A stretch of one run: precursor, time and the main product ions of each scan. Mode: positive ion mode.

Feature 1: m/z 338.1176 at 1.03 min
118.0654(79)|119.0677(68)|132.0743(68)|145.9782(68)|161.0872(68)|170.0556(93)|172.9483(100)|189.0628(71)|206.0891(79)|222.0119(75)|257.1309(75)|273.1179(75)|319.1727(71)|323.2311(82)

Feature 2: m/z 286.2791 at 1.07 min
97.0620(39)|103.0740(89)|117.0901(62)|119.0939(39)|131.1067(50)|139.1094(64)|145.1238(39)|153.1208(100)|187.1663(61)|215.1965(95)|229.2165(53)|243.2278(55)|265.2484(47)|286.2827(81)

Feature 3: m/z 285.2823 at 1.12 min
95.0845(12)|99.0805(11)|103.0762(12)|108.0869(9)|109.0965(13)|111.1153(9)|113.0623(10)|117.0888(9)|123.1135(12)|149.1322(12)|219.1947(11)|229.2172(11)|243.2331(11)|285.2782(100)

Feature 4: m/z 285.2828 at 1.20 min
101.0555(21)|103.0749(21)|104.0805(10)|111.1140(15)|125.0959(13)|135.1173(21)|139.0155(10)|171.1376(11)|173.1559(12)|187.1713(14)|205.1763(16)|215.1994(10)|243.2331(13)|285.2786(100)

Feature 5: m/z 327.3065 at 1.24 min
95.0837(6)|96.0934(5)|123.1151(9)|141.1309(6)|181.1620(8)|211.1084(6)|215.1949(6)|249.2587(7)|267.2678(26)|285.2766(100)|286.2787(28)|287.2862(7)|303.2883(30)|304.2826(10)

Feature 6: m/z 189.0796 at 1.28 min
115.0526(24)|117.0550(18)|118.0632(10)|119.0681(6)|128.0486(5)|142.0633(9)|143.0723(12)|144.0793(20)|146.0588(100)|147.0616(11)|149.9597(6)|167.9784(8)|170.0575(10)|181.9496(4)

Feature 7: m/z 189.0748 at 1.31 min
115.0528(48)|116.0607(15)|117.0568(14)|118.0644(46)|119.0655(8)|120.9757(8)|142.0647(13)|143.0726(14)|144.0413(9)|144.0785(35)|146.0589(100)|163.9350(11)|170.0589(23)|189.0726(18)

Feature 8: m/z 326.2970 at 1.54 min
89.9806(6)|104.0776(5)|109.1008(8)|113.1342(6)|173.1523(7)|187.1676(6)|201.1855(7)|247.2376(7)|265.2519(8)|267.2651(12)|285.2779(100)|286.2791(42)|287.2897(8)|303.2868(20)

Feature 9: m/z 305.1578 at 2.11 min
94.0411(10)|107.0662(5)|122.0341(5)|129.0739(7)|137.0591(45)|139.0695(7)|149.0571(6)|179.0568(5)|222.8630(5)|238.9972(5)|241.0826(5)|297.1741(5)|303.1122(5)|305.1560(100)

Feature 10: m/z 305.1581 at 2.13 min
113.0581(7)|117.0866(7)|122.0347(7)|137.0576(48)|138.0583(9)|163.0326(7)|204.0023(7)|241.0855(7)|241.9846(7)|254.0763(11)|271.1991(8)|285.2756(9)|303.1086(7)|305.1541(100)

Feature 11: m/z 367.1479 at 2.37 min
121.0352(18)|137.1001(6)|139.0489(4)|184.0423(5)|279.1775(5)|287.0622(6)|287.1330(5)|303.6979(5)|337.1763(6)|349.1354(5)|365.1346(100)|365.1908(4)|367.1471(33)

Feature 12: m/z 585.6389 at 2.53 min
110.0694(9)|129.0995(22)|199.0732(12)|199.1110(9)|297.0818(9)|352.1659(12)|371.1969(11)|458.2311(9)|477.2570(9)|508.3109(9)|566.3162(11)|573.9537(10)|583.2322(9)|585.6359(100)

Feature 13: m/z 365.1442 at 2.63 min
117.0867(19)|121.0808(20)|133.0954(19)|149.0546(16)|150.0681(23)|181.0764(20)|221.0916(18)|234.1234(100)|237.0157(17)|243.1066(18)|287.0854(17)|320.1859(17)|350.1005(18)|363.1864(22)

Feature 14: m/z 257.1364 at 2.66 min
103.0760(9)|104.0777(8)|107.0847(8)|135.1177(8)|159.1376(9)|170.0583(10)|171.0657(9)|181.0879(9)|187.1661(8)|199.0940(13)|211.0362(8)|213.9169(15)|255.1127(12)|257.1345(100)

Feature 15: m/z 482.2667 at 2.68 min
99.0430(16)|135.0198(20)|189.0410(17)|253.1360(15)|283.0305(15)|284.1019(16)|345.1371(16)|382.1706(20)|385.0638(17)|388.1599(17)|393.1544(18)|427.7220(15)|432.1248(15)|482.2610(100)

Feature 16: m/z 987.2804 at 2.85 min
155.0733(5)|181.0474(11)|182.0539(4)|316.0904(4)|343.1060(13)|503.1539(5)|505.1325(100)|505.2943(5)|506.1335(23)|507.1346(11)|517.1708(4)|519.1501(5)|676.2169(4)|746.8790(5)

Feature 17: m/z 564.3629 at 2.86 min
96.8962(7)|177.1090(11)|222.1384(8)|265.1373(10)|265.1589(11)|337.1010(14)|353.2106(10)|412.1555(7)|459.2796(13)|503.2984(15)|547.3325(100)|548.3381(18)|549.3342(11)|564.3595(99)

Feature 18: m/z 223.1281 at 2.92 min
107.0687(20)|108.0754(9)|113.0604(7)|123.0799(8)|135.0800(8)|139.1095(12)|151.0372(8)|163.1311(100)|164.1358(12)|180.0667(8)|209.1547(8)|214.1199(20)|221.2249(8)|223.1242(22)

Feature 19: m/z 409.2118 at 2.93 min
111.0116(13)|129.0203(11)|131.0383(9)|147.0348(8)|149.0473(11)|157.0479(12)|175.0615(9)|201.0798(8)|219.0887(12)|247.0837(100)|248.0852(24)|265.0934(15)|363.2051(10)|389.1873(8)

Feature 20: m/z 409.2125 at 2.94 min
107.0499(10)|111.0101(10)|113.0272(12)|129.0208(17)|131.0438(16)|175.0621(13)|185.1208(11)|201.0807(10)|223.1721(10)|247.0839(100)|265.0919(42)|272.1139(10)|329.1370(11)|363.1986(30)

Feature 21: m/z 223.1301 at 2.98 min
106.0361(9)|107.0067(8)|107.0687(10)|119.0506(10)|125.0619(8)|127.0754(8)|139.1024(8)|150.0541(8)|151.1178(9)|163.1335(39)|205.0689(8)|214.1273(20)|215.1198(9)|223.1293(100)

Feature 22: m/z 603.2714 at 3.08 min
153.0240(6)|189.0409(6)|191.0402(4)|209.0471(14)|227.0571(42)|228.0621(6)|245.0695(58)|246.0719(7)|263.0798(15)|264.0788(11)|301.0296(5)|415.1622(100)|416.1691(22)|433.1718(9)

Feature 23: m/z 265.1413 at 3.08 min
95.0811(8)|102.0451(8)|111.1174(8)|121.0935(8)|128.0723(9)|139.1045(9)|209.1132(14)|210.1221(9)|229.1405(11)|231.1450(9)|235.0881(9)|263.0797(10)|263.1281(11)|265.1382(100)

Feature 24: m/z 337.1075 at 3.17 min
128.0633(6)|130.0010(6)|227.1273(7)|255.0533(6)|258.0818(7)|279.1609(6)|283.1558(8)|301.1561(9)|307.1093(6)|325.1176(6)|335.1330(9)|335.1888(10)|335.2654(7)|337.1030(100)

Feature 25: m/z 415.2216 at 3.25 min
124.0788(10)|133.0834(8)|134.0881(5)|147.0661(5)|155.0930(5)|165.0937(5)|168.1038(6)|177.1099(8)|215.0933(6)|230.0673(4)|233.0784(100)|234.0796(11)|249.9513(5)|387.1397(8)

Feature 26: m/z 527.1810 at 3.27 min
77.9780(9)|125.0558(16)|127.0641(9)|165.0861(13)|167.0743(13)|170.0582(11)|181.0477(100)|182.0532(24)|185.0791(27)|188.2327(10)|199.0582(24)|331.1826(9)|343.0983(11)|365.1342(12)

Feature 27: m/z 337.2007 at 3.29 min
124.0855(19)|204.9890(14)|209.1488(14)|213.0920(17)|220.1320(14)|221.0858(14)|233.0778(18)|252.0587(14)|276.7212(14)|299.0449(14)|301.1840(14)|303.1989(14)|335.1238(15)|337.1960(100)

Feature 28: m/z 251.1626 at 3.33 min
105.0291(5)|108.9879(7)|109.0959(5)|118.1562(6)|145.0190(6)|157.0502(8)|161.1351(6)|173.0319(7)|191.0912(5)|209.0796(5)|215.0437(7)|228.0962(8)|249.1438(18)|251.1594(100)

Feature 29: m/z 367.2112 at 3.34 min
101.0694(7)|179.0780(7)|185.0981(7)|251.1209(27)|270.1361(7)|274.1802(7)|291.1546(16)|309.1651(18)|310.1652(7)|331.6603(10)|354.0435(8)|365.1360(100)|365.1931(11)|367.2076(69)

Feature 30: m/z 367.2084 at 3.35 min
91.0511(8)|107.0743(11)|137.1324(9)|161.0921(8)|244.1394(7)|251.1248(24)|295.1483(7)|308.1867(7)|309.1629(22)|321.1896(7)|328.0565(8)|365.1339(100)|365.1874(21)|367.2087(45)

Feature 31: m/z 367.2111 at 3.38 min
137.0603(10)|141.1662(6)|166.0939(6)|234.1258(5)|239.1015(7)|242.0124(5)|243.0974(6)|246.9239(5)|251.1265(12)|254.1301(5)|281.0970(7)|349.2006(8)|365.1336(100)|365.1954(16)

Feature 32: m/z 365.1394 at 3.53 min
109.0669(6)|123.0467(6)|179.0649(6)|183.0859(6)|195.0972(6)|202.1100(6)|208.1121(7)|209.1200(6)|230.0976(6)|235.0915(6)|332.1931(6)|363.1733(16)|363.2053(7)|365.1342(100)

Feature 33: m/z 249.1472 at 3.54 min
113.0729(8)|121.0966(10)|147.0419(9)|151.0931(8)|188.0854(8)|197.0570(9)|199.1024(8)|212.1756(8)|231.0876(10)|232.1285(8)|237.1075(8)|247.0897(8)|247.1146(10)|249.1441(100)

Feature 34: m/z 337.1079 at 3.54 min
167.1059(33)|196.1231(40)|206.1005(47)|217.1128(45)|235.1126(36)|236.1227(35)|261.1346(38)|264.1279(35)|289.1439(38)|293.1129(42)|301.1251(35)|335.1812(100)

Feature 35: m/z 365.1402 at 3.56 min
113.0708(5)|149.0522(4)|156.0875(4)|169.0925(4)|187.0535(5)|189.0957(4)|195.0905(4)|201.0372(4)|222.1541(4)|308.1555(5)|308.2218(6)|363.1705(4)|363.2056(7)|365.1353(100)

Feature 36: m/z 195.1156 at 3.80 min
105.0393(6)|107.0251(7)|135.0577(7)|135.0845(6)|139.0502(12)|149.1396(7)|164.0760(6)|177.1017(7)|193.1553(5)|195.1134(100)

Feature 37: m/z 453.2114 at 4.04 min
131.0482(22)|180.9721(21)|199.1081(19)|217.1070(19)|262.1156(20)|301.1114(18)|368.2188(20)|397.2254(20)|413.2753(20)|433.2055(44)|433.2910(17)|435.2156(25)|451.2644(58)|453.2111(100)

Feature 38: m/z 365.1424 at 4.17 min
142.1079(81)|144.0771(100)|159.0797(85)|184.9438(77)|210.2368(85)|217.1947(81)|241.1132(85)|282.1747(81)|294.2132(88)|303.8670(81)|329.1773(96)|347.3194(85)|362.1699(81)|363.1812(96)

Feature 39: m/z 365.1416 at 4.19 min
106.0400(82)|117.0888(79)|229.0911(79)|243.0918(89)|249.1157(79)|251.0556(79)|261.1763(68)|289.9794(68)|309.0984(100)|311.2237(75)|320.1323(89)|323.0202(68)|331.1897(93)|363.2101(68)

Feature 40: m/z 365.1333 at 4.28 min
101.0994(7)|123.0798(7)|153.0325(6)|165.0656(7)|175.1516(8)|204.0989(6)|205.1085(6)|229.1214(8)|243.0994(6)|297.0233(7)|360.7715(7)|363.1744(14)|363.2417(7)|365.1339(100)

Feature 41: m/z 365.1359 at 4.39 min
123.0453(7)|139.1091(6)|145.1051(7)|148.1214(6)|185.1223(6)|201.1667(5)|214.1319(5)|271.1465(5)|289.2147(7)|302.1573(6)|344.0701(6)|349.2004(6)|349.2376(7)|365.1345(100)

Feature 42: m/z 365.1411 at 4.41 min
105.0310(42)|141.9420(49)|157.1222(47)|165.0960(44)|235.0788(58)|239.1075(42)|247.0831(42)|250.0546(51)|276.8661(42)|284.2523(42)|291.2264(44)|319.2007(47)|349.1948(47)|363.1708(100)

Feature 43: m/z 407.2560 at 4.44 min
95.0864(6)|105.0311(5)|121.0378(11)|123.0510(6)|123.0775(6)|138.0817(7)|139.0496(9)|177.1066(7)|353.2358(6)|371.2654(6)|387.2385(6)|405.2161(8)|405.2607(7)|407.2517(100)

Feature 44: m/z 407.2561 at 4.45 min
127.0719(9)|138.0536(9)|139.0487(20)|167.0330(9)|199.1331(10)|217.1424(15)|299.1064(10)|324.2518(12)|349.1707(10)|371.2342(13)|373.2223(18)|387.2332(10)|405.2448(10)|407.2505(100)

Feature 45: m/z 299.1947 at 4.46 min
95.0858(16)|124.1185(11)|133.0855(13)|137.1347(15)|182.1109(28)|183.1784(15)|236.2351(22)|239.2243(16)|248.2487(11)|257.2479(27)|266.2461(100)|275.2552(17)|284.2552(20)|299.1957(39)

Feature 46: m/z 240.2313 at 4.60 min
105.0335(7)|106.0360(3)|115.0540(4)|123.0422(3)|125.0907(4)|127.0753(3)|135.0405(3)|151.0565(3)|163.0757(18)|163.1122(3)|164.0836(4)|209.1371(3)|212.0801(4)|240.2312(100)

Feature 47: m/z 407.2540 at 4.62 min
113.9625(7)|139.0481(7)|144.9974(8)|173.1208(7)|185.0412(9)|223.1508(7)|235.1095(8)|276.1986(7)|333.2045(12)|343.2263(7)|366.1308(7)|387.2234(7)|405.2582(17)|407.2506(100)

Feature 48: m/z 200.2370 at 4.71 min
109.1021(8)|128.9502(14)|146.9648(8)|148.0175(9)|152.1066(7)|152.1409(8)|158.0034(7)|158.9555(7)|165.0630(8)|171.1463(8)|173.0738(8)|182.9593(8)|183.0964(8)|200.2357(100)

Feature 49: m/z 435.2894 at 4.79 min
139.0467(34)|191.0719(21)|214.1174(21)|228.1712(22)|242.1145(22)|249.1188(23)|282.0545(21)|315.1856(21)|353.1237(22)|374.1479(21)|382.1081(24)|412.0983(26)|417.2559(21)|433.2608(100)

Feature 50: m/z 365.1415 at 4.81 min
143.1051(49)|214.1640(49)|221.1092(47)|243.0993(100)|261.1089(44)|265.0950(37)|266.1349(51)|284.1754(56)|309.1718(44)|313.1031(51)|326.0287(51)|340.9280(44)|345.1886(49)|363.2453(51)

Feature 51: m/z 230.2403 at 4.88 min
95.0827(31)|109.0960(63)|123.1173(30)|127.0732(31)|129.0666(27)|178.0952(30)|179.0543(37)|199.1307(27)|209.1862(28)|212.2380(31)|213.9170(30)|215.1168(37)|228.2652(100)

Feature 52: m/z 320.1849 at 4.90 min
109.0690(6)|122.0563(6)|148.0757(6)|160.0846(7)|180.0426(5)|211.1346(6)|259.0508(6)|259.1980(5)|281.0807(6)|317.0206(6)|318.2892(6)|320.1838(100)

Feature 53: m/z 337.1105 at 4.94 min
146.0984(73)|151.1103(67)|207.0721(61)|211.0997(67)|277.1809(70)|303.2887(64)|335.1800(88)|335.2204(100)

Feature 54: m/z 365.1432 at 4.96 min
120.0504(52)|135.1214(50)|164.1091(45)|166.0838(45)|179.1339(52)|194.1070(52)|203.0777(45)|243.0946(43)|247.2022(48)|269.0393(45)|285.2793(50)|347.2196(45)|348.2558(100)|363.2076(45)

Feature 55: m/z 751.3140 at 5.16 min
207.1436(5)|229.7988(5)|313.0644(5)|316.1146(6)|337.1099(6)|337.1953(7)|337.2348(7)|415.2241(5)|422.2501(6)|437.1914(100)|438.1949(38)|439.1977(14)|472.6895(5)|555.3687(5)

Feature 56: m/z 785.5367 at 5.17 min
211.2059(3)|268.2620(100)|269.2651(18)|270.2686(3)|371.3257(83)|372.3294(23)|373.3299(4)|437.2013(2)

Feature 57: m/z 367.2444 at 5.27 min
95.0825(7)|121.1069(7)|211.0928(5)|241.0607(7)|243.0964(6)|271.9132(7)|275.2018(5)|304.2102(6)|358.7085(6)|365.1345(100)|365.2256(13)

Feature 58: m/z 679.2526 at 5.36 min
233.0930(6)|263.1791(7)|332.7224(7)|337.1056(39)|338.1038(6)|365.1335(100)|366.1335(27)|388.2386(7)|523.1790(6)|524.6989(6)|602.3718(6)|632.3352(6)|661.4398(6)|677.3889(10)

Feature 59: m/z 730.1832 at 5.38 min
105.0330(23)|149.0572(32)|160.9884(30)|161.9995(14)|178.9991(16)|197.0121(16)|215.0216(14)|337.0954(13)|345.0670(17)|416.0626(83)|417.0627(17)|434.0735(100)|435.0756(28)|730.1821(13)

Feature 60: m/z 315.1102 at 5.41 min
105.0326(12)|106.0358(2)|149.0589(100)|150.0619(13)

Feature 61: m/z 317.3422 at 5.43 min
105.0326(33)|106.0366(7)|106.0523(5)|108.9962(6)|141.9611(8)|149.0588(100)|150.0623(28)|150.0904(5)|163.1147(7)|168.1064(5)|200.1558(7)|211.2066(6)|223.1212(5)|240.2374(5)

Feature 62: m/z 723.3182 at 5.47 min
129.0712(5)|168.0937(5)|294.8450(5)|305.1583(5)|337.1033(100)|338.1064(21)|339.2479(11)|409.1977(9)|441.8086(5)|476.3457(5)|557.0155(5)|606.6884(5)|645.2999(7)|647.3723(5)

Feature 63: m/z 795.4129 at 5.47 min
127.0687(7)|193.0284(9)|196.0176(8)|225.1217(7)|237.1446(7)|264.1703(7)|391.0840(7)|409.1976(100)|410.1962(21)|411.1885(13)|473.2266(8)|511.3097(8)|603.6463(8)|762.4284(9)

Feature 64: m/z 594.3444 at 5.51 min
149.0910(7)|159.0774(7)|211.1634(7)|275.1292(12)|288.2016(9)|301.1847(7)|335.2303(7)|337.1042(100)|338.1084(29)|339.1062(16)|428.0017(7)|441.2065(8)|545.9310(7)|557.2073(7)

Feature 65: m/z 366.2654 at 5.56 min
111.0777(53)|154.0632(58)|183.0670(95)|187.1488(53)|190.9485(60)|239.1510(53)|243.0976(100)|282.1384(60)|341.1303(82)|346.2167(55)|348.2531(65)|359.1400(80)|363.7082(68)|366.2677(92)

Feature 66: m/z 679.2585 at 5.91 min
116.9833(5)|125.0572(7)|137.0882(7)|188.9862(5)|251.0272(6)|281.1603(6)|337.1021(100)|338.1056(35)|339.1040(6)|341.2373(7)|360.7070(7)|365.1350(70)|366.1342(30)|677.3330(6)

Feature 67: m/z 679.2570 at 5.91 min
116.1077(8)|125.0550(8)|201.1442(7)|335.1989(7)|337.1018(100)|337.1865(8)|338.1057(25)|338.2717(7)|365.1329(95)|366.1383(10)|532.9367(10)|668.3132(8)|670.5972(9)|677.3338(16)

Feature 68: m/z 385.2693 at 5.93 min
126.0910(4)|138.0875(31)|139.0890(4)|140.0912(4)|146.1080(4)|177.1040(5)|196.0920(47)|197.0969(8)|248.1283(4)|252.1879(4)|331.2585(4)|339.2269(4)|383.2672(5)|385.2668(100)

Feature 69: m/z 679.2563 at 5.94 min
122.0760(7)|264.1440(7)|273.9366(7)|293.1912(7)|323.1668(7)|324.2149(7)|337.1050(100)|338.1035(34)|338.8791(6)|339.1138(10)|365.1340(60)|366.1409(12)|599.3983(6)|676.1075(9)

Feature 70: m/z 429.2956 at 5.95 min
107.0909(5)|121.0983(5)|141.0860(6)|173.0294(7)|193.0835(7)|196.0924(16)|222.9787(6)|225.1661(5)|273.1607(6)|277.0121(6)|353.2771(6)|377.3121(6)|427.1013(6)|429.2914(100)

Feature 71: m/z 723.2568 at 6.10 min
233.1718(2)|273.1870(2)|300.7321(3)|365.1297(6)|366.1360(3)|379.1478(6)|381.1074(100)|382.1112(28)|383.1078(17)|492.2710(2)|531.3000(3)|576.2954(3)|619.7543(3)|685.3708(3)

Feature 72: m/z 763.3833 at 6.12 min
105.0302(5)|141.0880(4)|203.0436(5)|221.0558(5)|317.1796(4)|321.1426(7)|365.1345(23)|366.1401(10)|420.0818(5)|421.2287(100)|422.2357(24)|435.0881(8)|437.0826(5)|761.2269(5)

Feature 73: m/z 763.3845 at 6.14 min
221.0538(7)|251.0712(4)|285.1581(4)|321.1386(6)|331.1569(4)|365.1359(34)|365.1915(4)|366.1407(5)|421.2310(100)|422.2333(25)|435.0859(4)|436.0897(5)|437.0765(4)|642.1456(4)

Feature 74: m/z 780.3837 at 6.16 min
177.0061(6)|201.0456(6)|207.0864(5)|280.1479(5)|350.2008(6)|365.1338(100)|366.1378(22)|367.1331(13)|435.2754(5)|439.2374(6)|499.0473(5)|569.1201(5)|595.6657(6)|777.4342(5)

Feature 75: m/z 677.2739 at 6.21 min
137.0604(5)|141.1144(4)|143.1052(4)|273.1443(5)|290.1625(4)|335.1281(16)|337.1044(9)|365.1349(100)|365.4314(5)|366.1346(27)|411.1708(5)|415.1393(4)|554.2405(5)|622.3653(5)

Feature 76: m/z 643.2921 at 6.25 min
91.0570(7)|115.0732(8)|129.0711(7)|135.0811(7)|177.1068(6)|221.1360(7)|233.1688(8)|299.2411(7)|365.1335(100)|366.1353(27)|367.1396(11)|407.2979(7)|545.2718(8)|641.3811(9)

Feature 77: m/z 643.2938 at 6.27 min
141.1190(9)|177.1160(10)|227.1274(8)|239.9231(8)|297.1740(9)|337.1064(7)|345.2072(8)|365.1338(100)|366.1368(34)|376.4359(12)|418.7848(9)|478.2822(8)|575.8847(8)|641.4108(9)

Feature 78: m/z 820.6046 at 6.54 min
177.1088(4)|213.2196(4)|238.1313(3)|315.2929(3)|333.0016(3)|353.2045(3)|365.1465(3)|371.1661(3)|446.7741(3)|521.4156(3)|803.5577(6)|804.5722(3)|818.6058(3)|820.5974(100)

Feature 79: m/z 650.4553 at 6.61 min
105.0718(6)|112.0498(5)|177.1093(10)|209.9026(5)|221.1329(7)|224.1588(6)|257.2425(5)|337.1017(42)|365.1369(5)|381.8750(6)|429.9945(6)|629.4807(7)|648.4288(10)|650.4503(100)

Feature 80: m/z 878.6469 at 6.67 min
221.1507(5)|268.1856(4)|270.0381(4)|298.2409(5)|327.2182(5)|362.9424(5)|399.3035(10)|413.1986(6)|427.1958(4)|781.5279(8)|782.5333(15)|861.6166(10)|862.6445(7)|878.6415(100)

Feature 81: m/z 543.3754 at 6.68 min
113.1321(7)|177.1085(18)|262.1607(7)|267.1631(8)|296.1884(7)|311.1886(17)|342.1912(7)|355.1962(7)|496.3243(8)|515.1378(9)|523.3759(9)|531.3458(7)|541.3372(14)|543.3707(100)

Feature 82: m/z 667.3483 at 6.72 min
270.1751(7)|271.0975(7)|276.1522(7)|325.1963(48)|325.7092(7)|326.2056(14)|365.1341(100)|366.1370(22)|381.8282(7)|494.1558(7)|562.0793(7)|663.4641(54)|664.4679(96)|665.4713(23)

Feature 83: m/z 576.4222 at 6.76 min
165.0860(12)|167.9697(10)|187.1105(10)|257.1372(12)|335.1744(12)|337.1033(26)|339.1170(11)|377.2502(10)|383.2244(11)|444.1260(10)|554.0717(10)|573.3795(26)|574.3834(18)|576.4163(100)

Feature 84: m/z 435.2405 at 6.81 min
107.0682(9)|133.0848(36)|151.0956(8)|177.1114(11)|221.1382(16)|239.1481(100)|271.2594(12)|315.2882(8)|349.2230(8)|355.2780(68)|356.2827(17)|421.3539(82)|422.3549(14)|433.1915(8)

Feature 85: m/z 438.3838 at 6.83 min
133.0854(31)|177.1080(12)|183.2059(10)|239.1464(90)|240.1502(16)|274.1701(7)|315.2921(11)|334.1450(7)|355.2880(12)|356.2873(9)|421.3498(100)|422.3503(21)|423.3589(7)|436.2069(10)

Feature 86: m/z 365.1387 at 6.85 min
141.1119(5)|208.1348(7)|261.0607(5)|298.9760(5)|347.2957(5)|365.1347(100)

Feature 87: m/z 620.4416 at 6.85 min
142.1008(12)|156.0824(12)|197.1574(18)|221.1447(14)|337.1082(35)|337.2012(13)|349.1820(12)|355.1628(15)|356.1864(12)|367.1815(12)|399.3136(16)|479.2565(12)|616.5160(13)|620.4368(100)

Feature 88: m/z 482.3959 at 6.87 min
133.0841(21)|177.1116(11)|183.2094(7)|195.1216(7)|221.1321(10)|265.1659(7)|271.2581(5)|283.1733(100)|284.1738(18)|377.3288(9)|399.3092(28)|400.3108(15)|465.3763(98)|466.3786(23)

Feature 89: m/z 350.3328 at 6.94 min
107.0714(5)|113.1302(6)|133.0860(11)|141.1591(6)|142.9886(5)|151.0953(100)|152.0991(9)|153.1002(5)|183.2179(6)|286.0856(5)|297.2527(6)|333.2988(31)|333.3297(6)|335.3014(5)

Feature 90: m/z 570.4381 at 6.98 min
112.1171(11)|133.0835(11)|177.1171(11)|201.1104(12)|271.2586(15)|272.2687(13)|327.2021(12)|371.2221(37)|487.3613(50)|488.3564(14)|510.4055(23)|553.4293(100)|554.4345(24)|555.4359(14)

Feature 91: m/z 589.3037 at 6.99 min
215.1369(9)|254.1523(9)|303.2194(9)|365.1364(9)|469.3515(13)|470.3518(11)|485.3316(9)|485.3650(9)|510.4328(11)|518.3281(9)|521.3607(9)|549.2385(9)|577.5413(9)|589.2974(100)

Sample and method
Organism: Homo sapiens
Acquired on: maXis
Material: skin swab
Study: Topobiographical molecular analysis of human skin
